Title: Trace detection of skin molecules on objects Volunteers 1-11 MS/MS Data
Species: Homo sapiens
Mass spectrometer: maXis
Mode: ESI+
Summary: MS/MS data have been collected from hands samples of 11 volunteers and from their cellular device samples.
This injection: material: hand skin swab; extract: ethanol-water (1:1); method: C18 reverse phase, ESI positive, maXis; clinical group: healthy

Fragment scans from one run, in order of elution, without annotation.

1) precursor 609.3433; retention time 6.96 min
89.0609 157
124.0817 208
179.0607 139
201.1143 145
221.0911 151
277.1486 133
281.1194 127
285.2360 124
314.2586 118
329.1365 118
347.2544 151
351.1419 118
352.3691 118
397.2015 187
447.7638 118
467.3152 124
479.3266 130
497.1416 181
512.3829 118
540.1483 151
563.3798 124
572.4039 127
596.3118 127
606.3929 160
607.3195 127
607.3704 317
607.4316 136
609.3401 999

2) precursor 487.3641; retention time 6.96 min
95.0521 102
119.0884 104
154.9496 137
172.1114 97
181.1265 74
191.1354 100
198.0741 115
200.9790 111
209.1555 89
241.1974 91
249.1790 91
265.2015 121
341.2689 106
371.2566 87
389.1840 93
397.2069 111
400.1720 91
403.1895 78
425.1989 95
429.8005 85
443.1506 87
444.2566 80
446.3425 78
455.2821 130
461.3239 111
470.2088 115
483.1267 76
487.3602 999

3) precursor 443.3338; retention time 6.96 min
136.9170 96
143.1583 103
154.9464 90
157.1010 96
187.0794 101
209.1353 101
266.1708 94
285.2427 85
292.9527 101
295.1986 125
300.8069 114
308.3667 105
311.2938 286
312.0026 103
312.2994 90
317.2059 96
318.6741 131
358.2324 85
365.3177 96
391.2191 109
395.1747 94
405.1287 114
405.1567 133
417.2637 96
425.3066 90
441.1975 103
441.2602 92
443.3366 999

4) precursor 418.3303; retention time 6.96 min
90.9724 270
121.0257 603
136.9216 432
251.1293 360
274.1800 378
275.1226 315
281.1360 378
287.1875 315
305.2037 396
329.1834 441
329.3241 324
331.2181 378
336.2539 324
343.2227 306
351.2053 594
352.2497 369
358.2248 315
361.1972 306
365.3215 306
374.3094 333
374.3786 342
383.2936 432
385.1805 297
393.8671 342
395.2300 396
397.1857 378
416.2081 315
418.3285 999

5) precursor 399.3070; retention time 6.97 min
83.0226 177
109.0996 122
157.0986 119
188.1037 173
229.1659 154
240.2409 183
254.2466 129
255.2211 122
262.9167 157
272.1584 135
272.2372 125
282.2845 151
283.2677 116
289.1458 132
324.1187 177
339.2565 273
340.2759 125
352.3244 180
356.6945 125
357.2882 190
380.3319 132
383.3015 151
396.7776 151
396.8133 135
397.1902 135
397.2576 141
397.3044 138
399.3091 999

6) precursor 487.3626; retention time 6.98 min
135.1240 107
143.1084 82
147.1238 65
186.1095 86
195.0904 88
209.0549 82
239.2000 69
261.0688 67
285.1722 88
287.9971 142
312.7761 69
331.2109 75
340.1383 80
342.3758 92
357.3258 88
377.2434 75
379.1735 73
391.7425 96
397.1779 77
398.2408 107
417.0932 90
430.7288 90
442.3392 73
451.2723 119
452.2276 101
471.1798 71
483.1749 142
487.3610 999

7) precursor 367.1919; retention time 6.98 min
85.1061 348
131.0811 266
132.1032 333
142.9384 414
144.9343 81
161.1312 355
171.0069 192
176.1610 237
209.0462 289
227.0542 266
251.1546 296
267.1940 296
275.8324 44
279.2053 148
285.0345 192
294.7939 170
297.1685 118
298.1671 340
301.0899 266
308.1782 289
334.0584 311
336.2503 318
343.2191 340
352.3132 259
365.1381 222
365.2341 215
367.1877 999

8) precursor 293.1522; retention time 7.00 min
90.9744 162
95.0482 100
101.0562 109
134.0143 112
143.0109 184
143.0463 999
143.8159 78
144.0530 434
161.0530 247
161.1301 112
161.9998 87
162.0631 115
163.1104 128
226.9494 150
259.2020 147
263.1064 409
264.1118 112
264.7808 53
267.1063 103
288.8247 78
291.1565 181
293.1493 206

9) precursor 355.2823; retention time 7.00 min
95.0870 309
103.0614 248
106.0447 237
115.0793 232
131.0879 326
133.0995 254
147.0900 254
149.1329 243
245.2279 309
246.1494 226
246.2523 287
251.1862 226
263.2264 486
263.2716 287
271.0539 248
285.1421 309
285.1757 309
297.1686 243
314.2094 237
314.2764 265
315.1761 309
321.2357 221
330.2056 409
331.2997 281
337.2687 243
346.4026 232
353.1586 541
355.2815 999

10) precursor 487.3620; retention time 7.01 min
133.1071 98
172.9474 102
189.0487 95
225.1224 116
233.1909 98
270.1542 120
281.1862 123
297.1892 102
312.2277 84
313.2080 134
331.2074 91
332.2180 91
349.3517 84
380.1967 93
387.2210 127
392.1718 104
396.4133 89
401.1874 120
413.1990 86
415.2067 86
418.7237 95
433.2050 89
440.2583 91
455.2696 100
467.3154 86
485.0962 95
485.7535 91
487.3598 999

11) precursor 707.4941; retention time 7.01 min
95.0851 83
139.1087 95
272.1125 123
276.1596 97
291.2091 83
354.2647 101
358.9368 127
367.1901 87
367.2286 117
394.3490 81
411.3051 95
425.2156 83
453.2985 87
454.2051 117
460.7988 101
528.4163 85
538.2458 107
543.3010 81
598.2175 87
624.8536 95
639.0879 81
702.4642 81
704.4438 85
705.4857 85
705.5173 107
705.5619 87
705.5995 138
707.4893 999

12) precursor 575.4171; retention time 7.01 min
89.0591 123
128.0678 118
146.1100 131
223.1127 87
225.0389 110
249.1886 134
266.0737 92
297.2372 87
303.1053 90
303.1815 116
305.1691 116
317.1738 110
365.2646 95
368.2088 90
369.1483 98
397.3445 110
413.3769 113
424.2318 144
464.3621 103
496.4193 116
519.2672 90
532.3558 157
551.8129 123
556.3353 164
572.4232 118
573.2896 105
573.3943 87
575.4141 999

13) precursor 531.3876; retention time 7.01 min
90.9763 110
111.0759 80
125.0540 78
141.1263 80
143.0489 103
187.1530 132
201.1652 83
246.1682 89
251.1767 127
311.2874 177
329.1944 92
331.0735 103
333.2810 85
352.1976 107
369.2629 98
387.2875 96
389.8868 96
397.2097 96
398.2013 103
447.2297 130
448.3324 92
464.1906 132
484.3781 80
497.2927 96
520.0152 132
528.5493 98
529.3456 130
531.3859 999

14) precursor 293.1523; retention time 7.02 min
142.8636 89
143.0477 999
143.0776 47
144.0475 298
156.9966 102
158.9631 99
161.0577 196
162.0658 97
165.1644 114
179.1408 107
201.0865 67
215.1756 166
226.9527 72
229.0970 77
231.0549 97
251.1991 47
252.8757 82
263.1055 575
264.1118 94
270.0368 89
270.7366 52
272.9271 87
275.0604 52
284.1324 69
285.1860 109
291.1483 89
291.2468 139
293.1521 298

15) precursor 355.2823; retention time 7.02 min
79.0281 479
89.0404 447
97.1011 395
100.9624 572
111.0844 479
111.1284 510
123.1200 458
137.1267 458
179.1914 562
201.0300 395
245.2312 500
247.0866 416
247.2367 385
253.0845 614
271.2343 395
286.1811 375
296.2952 395
296.8639 375
303.1853 468
316.1552 427
323.1317 500
331.3019 458
332.2994 635
332.3997 427
333.3068 437
345.7185 520
353.1616 999
353.2905 416

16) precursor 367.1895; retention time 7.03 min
112.0786 378
135.1195 307
142.9371 378
145.1045 291
147.1191 291
167.1872 315
189.1611 236
190.9955 370
212.1260 378
227.0545 385
234.9895 283
243.1198 409
263.0718 252
279.1758 228
281.1365 338
294.0776 307
296.9872 252
297.1655 362
302.7145 496
325.2158 338
336.0575 370
343.1827 322
343.8867 228
350.3640 252
365.2118 315
365.2687 275
365.2794 268
367.1917 999

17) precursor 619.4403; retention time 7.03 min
109.0624 47
111.1221 47
113.0635 61
134.9947 46
234.9987 49
238.1066 46
239.0866 46
241.1206 47
277.1589 47
299.9284 60
317.1710 46
355.2090 56
374.2022 60
380.1855 53
413.2844 48
459.3574 64
483.7266 57
488.5107 49
501.8898 65
514.2176 56
559.3940 50
577.1205 48
596.3516 57
609.2329 85
616.4081 47
617.3810 133
617.4675 54
619.4410 999

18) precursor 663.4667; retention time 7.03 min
102.0726 129
109.1007 88
230.1247 88
233.0818 90
235.7921 115
243.1446 117
252.1772 102
254.1709 125
263.8983 107
298.1434 111
333.1652 88
337.2618 94
351.2468 94
375.8623 88
393.2640 88
403.1302 105
411.2491 100
421.1410 88
422.8488 105
447.2723 102
507.8154 119
629.3018 96
630.9893 119
643.3795 111
647.3964 100
657.5161 129
660.3790 96
663.4646 999

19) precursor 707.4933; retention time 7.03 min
163.0700 140
181.0706 188
190.1306 140
304.9888 175
309.2725 160
327.2886 137
362.2380 147
398.8488 207
401.2516 140
406.2269 172
409.1947 163
418.3214 144
453.3582 137
469.3948 153
507.2777 137
568.8320 163
610.7901 156
611.3358 137
619.0262 195
640.0543 182
651.3648 156
678.3898 223
681.1797 166
683.4188 179
684.7140 182
704.4009 207
704.9024 163
707.4932 999

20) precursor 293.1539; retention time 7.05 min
90.9764 143
99.9677 242
141.8811 193
143.0474 999
144.0523 124
157.1113 208
161.0582 376
212.9379 119
221.1595 193
249.1794 272
251.2086 242
253.9649 252
263.1044 687
263.2397 49
271.1295 228
277.2086 183

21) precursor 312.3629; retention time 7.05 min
97.0992 125
111.1158 128
112.0949 83
130.0291 15
133.1203 110
163.1462 100
173.0209 33
176.0240 146
182.0675 33
185.0153 50
210.1666 93
226.9437 80
227.2374 50
238.2232 123
266.7070 143
271.1328 68
273.2426 115
276.0806 93
310.1405 55
312.3611 999

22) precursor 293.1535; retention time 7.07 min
125.0940 163
143.0498 999
143.0750 178
161.0543 267
173.1252 237
193.0705 223
218.1084 173
218.7845 203
226.9493 228
251.2050 143
263.1069 203
264.0982 129
273.1370 228
276.1231 208

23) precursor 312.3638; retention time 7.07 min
76.0751 157
83.0834 118
111.0821 105
129.9881 100
140.1474 105
149.0576 115
152.9409 102
153.0000 110
177.0675 134
180.9151 31
181.1640 168
185.1340 71
201.1002 94
206.1262 131
231.2874 87
235.1752 94
239.2400 129
267.1712 66
271.2633 115
273.1764 71
280.1898 97
283.1940 79
285.1688 89
293.1876 115
293.2762 76
295.2755 107
301.1761 105
312.3629 999

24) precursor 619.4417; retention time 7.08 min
87.0621 203
123.0404 145
273.1837 141
274.1898 126
277.1982 154
308.6637 203
322.1880 191
326.1161 191
353.8902 200
356.1649 135
363.1654 141
364.9756 209
416.2527 135
419.1672 141
431.3315 135
442.3011 194
443.2552 148
484.8419 141
510.5836 184
538.8270 138
577.0145 154
590.0244 135
601.4808 138
605.0663 145
617.2106 184
617.3486 191
617.4097 154
619.4402 999

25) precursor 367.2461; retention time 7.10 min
111.0821 209
137.1289 224
142.9383 255
159.1192 219
163.0291 209
167.0944 194
170.0329 209
175.1488 250
177.1655 229
186.0146 285
194.0889 296
195.1210 255
208.0725 235
215.1723 245
263.0811 265
301.2107 219
305.0821 229
308.2585 265
326.3389 189
328.2279 290
333.2846 245
344.3512 209
349.3628 245
350.3076 235
365.1454 199
365.2058 219
365.2703 224
367.2491 999

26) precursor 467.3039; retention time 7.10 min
86.0961 566
133.0903 470
140.1050 542
166.0984 687
168.1785 482
202.0575 518
210.1807 494
229.2081 494
263.2425 578
272.2601 530
298.3044 638
303.1745 506
311.2759 530
325.2046 530
329.0175 650
335.2081 590
367.2018 506
399.2933 675
409.2142 602
410.3053 482
416.2731 494
420.8385 530
428.3381 675
429.2070 530
461.2599 518
465.2109 482
465.3192 999
465.3782 506

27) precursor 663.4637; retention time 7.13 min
133.0834 108
135.0061 119
153.0911 127
177.1100 133
211.0814 108
237.1559 173
317.0892 119
320.2383 125
327.1767 130
343.1675 110
343.2302 116
347.1693 141
358.6895 144
369.2590 110
409.2907 119
452.8581 110
453.1883 108
468.7912 144
491.3540 108
581.4040 110
623.4225 108
632.5182 175
639.8774 108
651.8260 116
659.4394 113
659.9247 130
660.4289 241
663.4627 999

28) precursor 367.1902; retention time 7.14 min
89.9415 666
106.9272 666
111.1177 641
142.9371 615
157.1060 512
175.1461 653
179.1059 538
179.1805 602
212.1344 846
233.2273 705
235.1173 448
253.1759 653
259.8619 512
266.1190 858
275.0732 692
311.2935 423
324.3228 423
325.2081 692
329.2520 461
329.3675 525
342.2580 436
343.2117 461
346.1360 500
351.3581 487
354.1785 461
365.1342 448
365.2384 474
365.2707 999

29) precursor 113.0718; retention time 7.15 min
86.0610 433
113.0687 999

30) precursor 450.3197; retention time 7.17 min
97.0970 236
107.9807 221
122.1002 156
145.1019 217
174.0817 233
261.0302 156
273.1798 214
303.1814 130
314.1811 160
330.2343 130
333.2337 210
336.3269 214
340.2227 164
358.3152 153
360.3232 149
379.3749 153
402.3154 156
402.9100 221
411.2041 137
412.6573 141
415.3235 183
416.2690 240
420.2131 252
433.3373 255
441.2477 175
447.9196 141
448.3575 187
450.3219 999
